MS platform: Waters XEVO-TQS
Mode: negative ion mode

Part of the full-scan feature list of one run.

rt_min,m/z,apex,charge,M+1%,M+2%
7.78,376.749,5.0e6,-,-,-
7.78,234.538,4.5e6,-,-,-
7.78,230.568,4.1e6,-,-,-
7.78,232.297,4.0e6,-,-,-
7.78,257.846,4.0e6,-,-,-
7.78,278.529,3.9e6,-,-,-
7.78,257.782,3.8e6,-,-,-
7.78,253.556,3.8e6,-,-,-
7.78,253.748,3.7e6,-,-,-
7.78,227.175,3.6e6,-,-,-
7.78,340.574,3.4e6,-,-,-
7.78,312.657,3.3e6,-,-,-
7.78,312.593,3.2e6,-,-,-
7.78,276.928,3.0e6,-,-,-
7.78,180.045,2.8e6,-,-,-
7.78,276.416,2.8e6,-,-,-
7.82,340.446,9.0e6,-,-,-
7.82,135.218,8.9e6,-,-,-
7.82,322.902,8.1e6,-,-,-
7.82,323.030,7.1e6,-,-,-
7.82,136.371,6.1e6,-,-,-
7.82,234.795,5.8e6,-,-,-
7.82,257.462,5.4e6,-,-,-
7.82,233.130,5.0e6,-,-,-
7.82,257.718,4.3e6,-,-,-
7.82,312.977,3.8e6,-,-,-
7.82,327.320,3.6e6,-,-,-
7.82,257.910,3.4e6,-,-,-
7.82,176.651,3.2e6,-,-,-
7.85,377.326,6.5e6,-,-,-
7.85,377.006,5.6e6,-,-,-
7.85,234.923,5.1e6,-,-,-
7.85,377.262,5.1e6,-,-,-
7.85,234.987,4.6e6,-,-,-
7.85,231.017,3.2e6,-,-,-
7.88,377.518,5.4e6,-,-,-
7.88,234.282,3.3e6,-,-,-
7.92,234.602,5.2e6,-,-,-
7.92,253.300,3.1e6,-,-,-
7.92,327.256,2.8e6,-,-,-
7.95,232.938,6.9e6,-,-,-
7.95,377.198,6.0e6,-,-,-
7.95,234.859,5.9e6,-,-,-
7.95,230.888,4.1e6,-,-,-
7.99,376.813,5.2e6,-,-,-
7.99,376.877,5.2e6,-,-,-
7.99,159.361,5.1e6,-,-,-
7.99,156.287,5.1e6,-,-,-
8.02,473.236,5.1e6,-,-,-
8.02,473.300,4.4e6,-,-,-
8.02,253.876,4.4e6,-,-,-
8.02,257.590,3.7e6,-,-,-
8.02,253.940,3.1e6,-,-,-
8.02,180.237,3.0e6,-,-,-
8.05,377.390,6.4e6,-,-,-
8.05,230.696,3.8e6,-,-,-
8.09,212.575,3.4e6,-,-,-
8.12,179.404,5.3e6,-,-,-
8.12,213.023,4.6e6,-,-,-
8.12,253.428,4.3e6,-,-,-
8.16,187.665,5.2e6,-,-,-
8.16,188.113,4.6e6,-,-,-
8.16,472.980,4.3e6,-,-,-
8.16,188.177,3.9e6,-,-,-
8.19,197.975,7.6e6,-,-,-
8.19,212.767,4.9e6,-,-,-
8.19,180.109,4.0e6,-,-,-
8.19,318.804,3.6e6,-,-,-
8.19,164.804,3.3e6,-,-,-
8.22,187.985,7.1e6,-,-,-
8.22,159.937,6.4e6,-,-,-
8.22,197.911,6.2e6,-,-,-
8.22,198.039,5.6e6,-,-,-
8.22,197.655,5.4e6,-,-,-
8.22,195.798,4.9e6,-,-,-
8.22,179.468,4.6e6,-,-,-
8.22,179.725,4.1e6,-,-,-
8.22,190.034,3.7e6,-,-,-
8.26,181.325,7.6e6,-,-,-
8.26,248.241,7.1e6,-,-,-
8.26,212.959,6.9e6,-,-,-
8.26,195.669,5.3e6,-,-,-
8.26,197.847,5.1e6,-,-,-
8.26,197.719,4.9e6,-,-,-
8.26,179.789,4.1e6,-,-,-
8.29,182.862,7.0e6,-,-,-
8.29,187.921,7.0e6,-,-,-
8.29,197.462,5.3e6,-,-,-
8.29,199.832,4.8e6,-,-,-
8.29,179.917,4.6e6,-,-,-
8.29,248.306,4.3e6,-,-,-
8.29,392.756,4.3e6,-,-,-
8.29,199.704,3.6e6,-,-,-
8.33,393.204,7.2e6,-,-,-
8.33,187.857,6.2e6,-,-,-
8.33,183.182,5.6e6,-,-,-
8.36,182.926,7.7e6,-,-,-
8.36,393.140,6.5e6,-,-,-
8.39,225.125,9.2e6,-,-,-
8.39,159.873,8.6e6,-,-,-
8.39,182.542,7.4e6,-,-,-
8.39,250.162,6.8e6,-,-,-
8.39,188.049,5.7e6,-,-,-
8.43,368.042,9.5e6,-,-,-
8.43,249.330,9.1e6,-,-,-
8.43,227.046,9.1e6,-,-,-
8.43,393.076,8.6e6,-,-,-
8.43,423.873,8.4e6,-,-,-
8.43,182.670,7.7e6,-,-,-
8.43,182.606,7.5e6,-,-,-
8.43,226.342,7.4e6,-,-,-
8.43,227.110,7.0e6,-,-,-
8.43,393.332,6.5e6,-,-,-
8.43,159.489,6.0e6,-,-,-
8.46,183.118,8.9e6,-,-,-
8.46,461.455,8.8e6,-,-,-
8.46,159.809,7.5e6,-,-,-
8.46,316.563,7.2e6,-,-,-
8.46,224.293,6.5e6,-,-,-
8.46,160.129,5.9e6,-,-,-
8.50,265.402,7.6e6,-,-,-
8.50,226.406,7.4e6,-,-,-
8.50,159.745,7.3e6,-,-,-
8.50,160.065,7.0e6,-,-,-
8.53,316.499,9.1e6,-,-,-
8.53,159.617,8.9e6,-,-,-
8.53,147.258,8.7e6,-,-,-
8.53,265.338,8.4e6,-,-,-
8.53,182.798,7.9e6,-,-,-
8.53,316.371,7.6e6,-,-,-
8.53,182.734,7.2e6,-,-,-
8.53,159.425,6.0e6,-,-,-
8.53,393.396,5.4e6,-,-,-
8.56,265.082,9.0e6,-,-,-
8.56,226.982,8.5e6,-,-,-
8.56,424.257,8.0e6,-,-,-
8.56,395.637,7.9e6,-,-,-
8.56,316.947,6.9e6,-,-,-
8.56,397.238,6.6e6,-,-,-
8.56,264.634,5.5e6,-,-,-
8.60,424.321,8.4e6,-,-,-
8.60,410.555,7.1e6,-,-,-
8.63,424.001,9.4e6,-,-,-
8.63,393.268,8.2e6,-,-,-
8.63,424.129,7.6e6,-,-,-
8.63,159.681,6.9e6,-,-,-
8.63,424.385,6.6e6,-,-,-
8.63,392.948,6.5e6,-,-,-
8.67,645.007,7.9e6,-,-,-
8.70,265.210,8.5e6,-,-,-
8.70,182.990,7.7e6,-,-,-
8.70,396.534,6.6e6,-,-,-
8.70,249.266,5.8e6,-,-,-
8.73,645.711,8.3e6,-,-,-
8.73,119.849,8.1e6,-,-,-
8.73,119.977,7.7e6,-,-,-
8.73,491.547,7.0e6,-,-,-
8.73,265.466,6.6e6,-,-,-
8.77,126.701,9.5e6,-,-,-
8.77,396.406,9.1e6,-,-,-
8.77,264.762,8.6e6,-,-,-
8.77,309.135,5.6e6,-,-,-
8.80,120.105,6.5e6,-,-,-
8.80,119.657,6.5e6,-,-,-
8.80,708.258,5.9e6,-,-,-
8.84,313.489,8.3e6,-,-,-
8.84,316.563,7.5e6,-,-,-
8.84,324.502,7.3e6,-,-,-
8.84,316.947,7.3e6,-,-,-
8.87,169.415,9.2e6,-,-,-
8.87,708.386,6.9e6,-,-,-
8.90,423.745,8.7e6,-,-,-
8.90,316.435,8.1e6,-,-,-
8.90,126.445,7.7e6,-,-,-
8.90,183.054,7.4e6,-,-,-
8.90,708.514,6.7e6,-,-,-
8.90,119.721,6.2e6,-,-,-
8.90,61.379,5.7e6,-,-,-
8.94,341.406,9.4e6,-,-,-
8.94,136.051,9.1e6,-,-,-
8.94,135.859,9.0e6,-,-,-
8.94,340.766,8.5e6,-,-,-
8.94,126.509,8.4e6,-,-,-
8.94,341.470,8.0e6,-,-,-
8.94,127.149,7.8e6,-,-,-
8.94,396.470,7.6e6,-,-,-
8.94,424.065,7.3e6,-,-,-
8.94,136.179,7.2e6,-,-,-
8.94,708.642,7.1e6,-,-,-
8.94,135.603,6.8e6,-,-,-
8.94,213.087,6.2e6,-,-,-
8.94,708.194,5.8e6,-,-,-
8.94,397.238,5.7e6,-,-,-
8.94,708.130,5.7e6,-,-,-
8.97,127.021,9.4e6,-,-,-
8.97,423.809,8.5e6,-,-,-
8.97,226.470,7.4e6,-,-,-
9.01,265.146,9.3e6,-,-,-
9.01,298.442,9.2e6,-,-,-
9.01,126.573,8.9e6,-,-,-
